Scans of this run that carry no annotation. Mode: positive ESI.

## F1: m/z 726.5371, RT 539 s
>50%: [184.0737]
15-50%: [339.2887	685.4338	686.4321]
<15%: [107.0862	109.1017	111.1159	119.0924	120.9632	121.1009	123.0796	133.1012	185.0767	217.1184	337.2758	338.2791	351.1905	361.2722	363.2816	364.2715	365.3039	545.4507	585.5323	587.5325	664.4825	667.4224	667.4754	724.5236]

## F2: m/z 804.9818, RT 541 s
>50%: [184.0728]
<15%: [125.0012	141.0773	146.9816	185.0756	191.1788	223.1126	337.2692	339.2872	361.2735	385.2813	386.2814	446.3326	504.3514	617.5117	618.5211	619.5153	625.5095	642.4490	665.5831	667.6006	743.4675	749.5046	782.5514	785.5992	801.6658	802.5391	802.6360]

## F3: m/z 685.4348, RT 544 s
>50%: [685.4348]
<15%: [86.0943	138.0529	143.0087	184.0738	267.1215	277.2075	279.1131	319.1607	358.1114	383.1435	393.1866	399.2086	496.2724	496.4417	497.2726	499.3997	503.3614	550.1700	553.3403	553.5283	601.0737	608.3992	610.3959	665.4663	665.5018	669.4651	682.4481]

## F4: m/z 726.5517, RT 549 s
>50%: [184.0722	542.4894	666.4844]
15-50%: [146.9789	337.2747]
<15%: [185.0788	186.0779	294.3074	313.2690	323.1500	339.2887	363.2826	390.2763	392.2825	520.5028	540.4843	543.4303	543.4865	544.4910	585.5175	587.5433	589.5536	667.4872	668.4984	669.4702	685.4369	686.4370	726.5555]

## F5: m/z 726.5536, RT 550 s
>50%: [184.0715	542.4921	666.4841]
15-50%: [146.9802	337.2699	339.2862	363.2850	543.4943	667.4837	726.5544]
<15%: [87.1005	186.0773	203.1757	292.2961	338.2750	364.2603	364.3126	390.2733	392.2888	542.6090	544.5013	585.5067	587.5445	589.5479	668.4922	669.4896	685.4254	724.5269]

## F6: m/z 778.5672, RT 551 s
>50%: [184.0729]
<15%: [146.9822	185.0766	186.0710	361.2715	385.2706	387.2919	389.3072	419.3109	420.3268	577.5256	595.4778	599.5040	639.5626	719.4493	723.4963	774.5855	775.6425]

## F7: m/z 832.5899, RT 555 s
>50%: [184.0735]
<15%: [146.9789	166.0614	166.0947	185.0790	186.0753	235.1449	255.9626	362.2820	383.3468	472.3459	533.4347	592.3621	628.3237	645.4850	651.5175	651.5880	652.5340	725.5571	767.4876	770.4766	772.5040	772.6527	774.5809	775.5629	776.5762	828.5524	832.5981]

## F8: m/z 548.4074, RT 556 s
>50%: [376.3925]
15-50%: [98.9822	394.4023	548.4124]
<15%: [109.0980	140.0647	155.0082	222.2269	247.2378	250.2506	264.2646	309.0332	377.3973	378.4115	395.4121	452.3470	456.3611	474.3618	475.3681	476.3780	478.3351	490.3683	530.3983	531.3887]

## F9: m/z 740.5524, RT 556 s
>50%: [184.0739]
15-50%: [603.5329	725.5532]
<15%: [145.1006	185.0771	186.0794	339.2960	361.2702	362.2840	666.4863	683.4550	683.4938	684.4988	726.5490	727.5692	736.5760	737.5792	740.5629]

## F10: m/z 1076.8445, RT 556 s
>50%: [725.5580]
15-50%: [703.5761	726.5593]
<15%: [184.0732	329.1891	373.3171	657.4146	666.4890	704.5820	718.6071	725.4842	726.6187	727.5515	742.5522	756.5480	758.5092	769.5521	782.5818	803.5568	810.5731]

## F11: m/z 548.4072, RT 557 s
>50%: [376.3942]
15-50%: [377.3969	394.4002]
<15%: [155.0094	395.4064	474.3668	530.4012	531.4066	548.4114]

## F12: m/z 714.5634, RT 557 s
>50%: [184.0734]
15-50%: [703.5778]
<15%: [185.0782	542.4883	573.4944	666.4969	667.4800	704.5766	714.5637]

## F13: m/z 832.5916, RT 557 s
>50%: [184.0733]
<15%: [129.0870	133.1018	151.1505	168.0587	173.1556	185.0769	217.1934	315.2704	338.2680	341.3067	361.2935	362.2807	375.2603	389.3848	442.3104	466.2435	633.3823	646.4885	649.5203	650.5852	652.5345	652.5903	771.5978	775.5188	776.5381	819.6580	830.5687]

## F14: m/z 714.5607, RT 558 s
>50%: [184.0732]
15-50%: [703.5766]
<15%: [185.0807	523.4718	542.4928	666.4789	667.4874	668.4894	704.5754]

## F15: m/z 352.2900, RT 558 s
>50%: [184.0736	264.2680]
<15%: [81.0613	86.0960	124.9991	185.0795	256.2674	265.2722]

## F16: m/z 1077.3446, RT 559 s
>50%: [725.5545	726.5578]
15-50%: [703.5784]
<15%: [184.0727	366.1364	548.4129	585.5705	667.4800	704.5703	724.6182	727.5554	747.5425	756.5683	758.5681	773.6168	795.5583	818.5989	870.6484	1077.3477]

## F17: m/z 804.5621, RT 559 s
>50%: [184.0742]
<15%: [98.9852	107.1054	146.9818	164.9905	185.0759	361.2701	599.5005	617.5194	619.4749	619.5049	621.4891	625.5156	745.4677	749.5143	804.5652]

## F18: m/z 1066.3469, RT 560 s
>50%: [703.5728	704.5728	725.5566]
15-50%: [184.0733	726.5608]
<15%: [185.0749	455.3005	566.5370	584.5651	585.5629	705.5749	727.5462	768.5803	808.5811]

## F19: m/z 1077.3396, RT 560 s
>50%: [725.5589]
15-50%: [703.5730	726.5556]
<15%: [184.0750	204.0825	219.1140	666.4822	727.5473	729.7153	734.5557	757.5396	769.5886	783.5920	810.6054	812.7281	813.6157	1061.7100]

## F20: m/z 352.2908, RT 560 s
>50%: [184.0733	264.2668]
<15%: [82.0660	86.0942	125.0009	185.0768	256.2657	265.2714]

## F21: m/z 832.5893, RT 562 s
>50%: [184.0734]
<15%: [140.0697	175.0743	186.0805	311.3063	382.1214	385.2691	387.2889	389.3036	575.5064	576.4926	631.4940	649.5081	650.5871	651.4785	651.5218	652.6038	670.3626	725.5615	773.5510	774.5748	775.5584	776.6080	788.5387	810.6214	830.5224	830.5816	832.5806]

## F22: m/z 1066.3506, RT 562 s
>50%: [703.5707	725.5537]
15-50%: [184.0742	704.5754	726.5566	727.5629]
<15%: [584.5581	585.5637	666.5054	705.5821	725.6346]

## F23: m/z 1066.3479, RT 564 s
>50%: [703.5725]
15-50%: [184.0719	704.5724	705.5839	725.5566	726.5564]
<15%: [185.0775	584.5537	584.6050	585.5540	706.5726	727.5615]

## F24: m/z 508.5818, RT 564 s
>50%: [508.5808]
<15%: [86.1033	252.2716	256.3030	264.2739	339.2906	438.3065	496.3476]

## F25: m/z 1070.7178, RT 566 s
>50%: [184.0731	584.5600	725.5508]
15-50%: [185.0766	585.5644	703.5681	704.5782	726.5634]
<15%: [86.0949	186.0777	371.1913	542.4915	566.5496	586.5631	602.5129	666.4769	667.4769	705.5797	727.5557	728.5735	746.6250	757.5513	760.6030	782.5535	788.6025	807.6828	872.6530	1067.2909]

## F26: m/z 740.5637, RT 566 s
>50%: [184.0722]
15-50%: [185.0772	361.2724	603.5379	683.4991]
<15%: [93.0690	146.9815	186.0765	195.0002	281.3019	339.2813	379.2794	599.5334	600.5007	600.5445	601.5181	666.4674	682.4618	684.5024	715.0655	722.5552	723.4865	725.5604	726.5560	736.5718	737.5656	738.5806	740.5645]

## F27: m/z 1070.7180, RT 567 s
>50%: [184.0728	584.5634	725.5492]
15-50%: [566.5540	585.5654	703.5704	704.5746	705.5771	726.5634	727.5583]
<15%: [86.0956	185.0956	186.0783	265.2743	327.2014	456.3269	567.5428	585.6241	586.5615	587.2658	667.4927	684.5171	703.6238	726.8500	769.5969	772.5264	782.5396	803.5224]

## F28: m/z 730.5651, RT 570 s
>50%: [184.0732]
<15%: [339.2878	587.5437	589.5526	667.4874	668.4937	725.5557	726.5628	727.5585	728.5630]

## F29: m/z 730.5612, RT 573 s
>50%: [184.0729]
<15%: [337.2696	339.2892	587.5366	588.5331	589.5552	591.5676	667.4865	668.4869	725.5627	726.5538	727.5587	728.5591]

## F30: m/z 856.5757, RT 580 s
>50%: [184.0735	856.5743]
<15%: [97.0667	107.0480	146.9948	159.1196	185.0747	194.1228	279.2389	280.2322	365.1018	385.1537	385.2721	391.6997	436.2842	518.4929	582.2200	679.5443	725.5488	754.5588	795.4811	796.1841	801.4985	852.6851	853.7051	854.5622	854.6058	854.7084]

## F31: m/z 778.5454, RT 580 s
>50%: [184.0734]
<15%: [146.9829	185.0763	186.0813	339.2866	361.2741	363.2859	385.2725	386.2760	388.2946	389.3049	577.5179	595.4694	599.5001	723.4940]

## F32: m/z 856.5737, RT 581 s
>50%: [184.0732	856.5771]
<15%: [108.0991	111.1160	123.0386	151.0407	184.1216	185.0782	185.1171	186.0767	227.1417	237.2376	282.9905	315.1911	365.2259	416.1768	518.4874	552.4972	561.4613	600.5263	637.3960	667.4279	675.4622	797.4918	852.6692	853.6066	854.5653	854.6275]

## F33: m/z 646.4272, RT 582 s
>50%: [646.4307]
15-50%: [280.1508	474.2851	586.4062]
<15%: [171.0165	184.0557	184.0746	189.1248	202.1248	217.1189	217.1410	234.1528	260.1297	262.1452	262.2448	263.1498	281.1546	284.2721	298.1930	391.2170	391.3022	472.2487	478.2572	508.5144	523.4342	526.3691	533.2800	534.3156]

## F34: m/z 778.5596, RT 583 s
>50%: [184.0725]
15-50%: [146.9813]
<15%: [185.0755	186.0766	307.2971	385.2694	386.2727	387.2883	389.3005	392.2922	595.4695	599.4982	723.4920	775.6339]

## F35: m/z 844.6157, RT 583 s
>50%: [184.0731]
15-50%: [787.5574	844.6191]
<15%: [95.0865	131.0961	146.9805	185.0735	186.0783	249.1821	250.1746	278.2208	305.9886	355.1560	504.4615	639.5859	640.5623	660.4794	725.5582	783.4909	784.5539	785.5435	786.5325	786.5857	788.5518	799.5037]

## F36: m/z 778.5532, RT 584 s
>50%: [184.0724]
<15%: [146.9840	185.0757	186.0778	361.2708	385.2724	386.2770	387.2857	389.3013	392.2950	577.5138	595.4735	599.4959	719.4586	721.5123	723.4924	774.6385]

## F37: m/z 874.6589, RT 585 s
>50%: [184.0727]
15-50%: [813.5720	872.6545]
<15%: [146.9806	185.0736	201.1348	269.1307	335.1927	437.2479	483.3121	567.3121	606.3406	691.5626	717.0067	720.5879	727.5520	755.5493	761.5814	811.5909	812.5613	814.5860	858.5673	871.6242	871.6805]

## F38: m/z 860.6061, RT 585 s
>50%: [184.0730	518.4926]
15-50%: [250.2532	262.2520	500.4764	519.4983	842.5998]
<15%: [79.0565	164.9879	184.1649	251.2610	263.2610	264.2731	280.2622	357.9691	370.3553	488.4926	505.4956	520.4939	521.5027	522.4889	675.5504	725.5471	726.5625	793.5649	794.6115	796.5187	843.6015]

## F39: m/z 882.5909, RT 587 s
>50%: [882.5976]
15-50%: [184.0726]
<15%: [181.0834	183.0629	227.1158	245.2144	283.0111	324.9966	407.2716	459.3034	477.3236	481.3455	495.2940	495.3369	536.5342	695.9909	723.5242	741.5819	758.5635	816.6582	821.5128	880.6349]

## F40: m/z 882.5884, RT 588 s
>50%: [495.2973	882.5940]
15-50%: [184.0742]
<15%: [109.0658	164.9991	263.1259	341.2340	344.1184	373.2278	407.2453	409.2330	413.2738	473.3178	476.3581	479.2088	496.2996	502.3119	506.3564	511.2689	512.2959	626.5363	697.5324	723.5834	725.5557	812.5204	821.5095	879.5103	880.5706]

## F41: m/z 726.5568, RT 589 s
>50%: [542.4902	666.4828]
15-50%: [146.9809	184.0724	543.4931	667.4875	726.5571]
<15%: [86.0959	164.9915	185.0753	337.2715	339.2892	363.2897	364.2649	390.2751	544.4911	668.4908]

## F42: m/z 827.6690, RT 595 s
>50%: [184.0740]
<15%: [185.0765	186.0762	645.4788	646.4883	756.5650	769.4849	823.6309	824.6584	825.6496]

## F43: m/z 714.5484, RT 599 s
>50%: [184.0738]
<15%: [85.0995	125.0058	166.9950	182.0765	250.2449	251.2670	262.2597	275.2724	335.2295	337.2712	339.2862	378.2817	383.2491	395.2005	502.5085	507.4711	517.5099	542.4905	543.4785	573.4816	575.4940	575.5287	577.5151	666.4785]

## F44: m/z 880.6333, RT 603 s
>50%: [538.5165	556.5326]
15-50%: [184.0708	539.5274	557.5351]
<15%: [113.0716	157.0943	185.0811	281.1377	282.2697	300.2933	318.2946	319.3015	328.2786	425.2662	434.2985	501.3409	520.5070	538.5815	556.6761	557.6257	725.5009	753.5389	809.6260	812.6086	813.6387	876.6667	880.6313]

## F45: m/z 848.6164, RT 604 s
>50%: [184.0728]
15-50%: [250.2510	506.4897	507.4978]
<15%: [125.0127	146.9817	185.0766	251.2595	252.2662	264.2724	268.2627	476.4794	488.4846	489.4831	508.4971	786.5515	830.5869	831.5921	833.6136	846.6227]

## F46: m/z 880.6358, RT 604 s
>50%: [538.5155	556.5302]
15-50%: [184.0728	539.5209	557.5313]
<15%: [185.0903	264.2723	265.2509	275.1299	282.2782	298.2784	318.3011	328.2876	392.2908	420.2963	421.2467	504.3437	520.5114	521.5269	539.5807	558.5365	559.5455	718.5661	725.5270	754.5331	797.9644	812.6007	822.5240]

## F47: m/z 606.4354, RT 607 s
>50%: [322.1615]
15-50%: [216.1390	276.1620	323.1729	434.2838	546.4120]
<15%: [101.0614	145.0855	176.1146	189.1272	192.0620	207.1367	227.1989	253.1669	258.1566	277.1870	304.1562	305.1490	324.1617	377.2758	388.2756	416.2802	435.2837	487.4049	547.4061	550.5480	603.3911	604.4659]

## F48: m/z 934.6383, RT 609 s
>50%: [415.1779	471.2350	527.2982	581.2411	637.2985	693.3672	749.4209]
15-50%: [472.2483	528.3051	582.2454	619.2894	638.2974	639.3144	639.4197	675.3457	694.3762	731.4092	732.4100	750.4289	934.6329]
<15%: [219.1754	564.2289	583.3687	584.3748	620.2934	640.4334	676.3523	695.3978]

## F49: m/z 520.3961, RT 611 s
>50%: [250.1451]
15-50%: [191.1075	232.1316	251.1535	260.1273	278.1371	296.1451	408.2765	520.3995]
<15%: [115.0743	122.0973	135.0811	147.1153	163.1309	181.1192	184.0713	190.1279	208.1304	209.1172	234.9886	237.1075	270.3128	288.2481	340.2669	393.1893	419.2780	430.3877	481.2236]

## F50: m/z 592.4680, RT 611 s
>50%: [184.0712	213.0777	592.4637]
15-50%: [85.0264	104.1073	126.0067	139.0739	157.0919	169.0838	185.0802	214.0762	290.1737	310.3161	479.2709	480.2595	481.2711	534.3884]
<15%: [87.0995	149.0614	193.1318	229.1401	233.1079	233.1530	311.3100	421.2466	533.3869	559.4820	589.5548]

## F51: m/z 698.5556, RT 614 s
>50%: [184.0728	339.2904]
15-50%: [262.2537	364.2598]
<15%: [109.1035	121.1024	135.1284	250.2568	265.2459	266.2835	279.2661	280.2572	438.2887	514.4584	518.4894	638.4523]

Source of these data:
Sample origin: Homo sapiens
MS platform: maXis
Preparation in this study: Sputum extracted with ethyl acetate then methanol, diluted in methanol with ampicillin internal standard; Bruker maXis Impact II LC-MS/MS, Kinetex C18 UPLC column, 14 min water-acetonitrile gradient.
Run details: method: Bruker maXis Impact II, C18 reversed-phase LC-MS/MS; clinical group: cystic fibrosis; extract: ethyl acetate and methanol; material: sputum
Study: Longitudinal CF Sputum Samples
Tags: Cystic Fibrosis
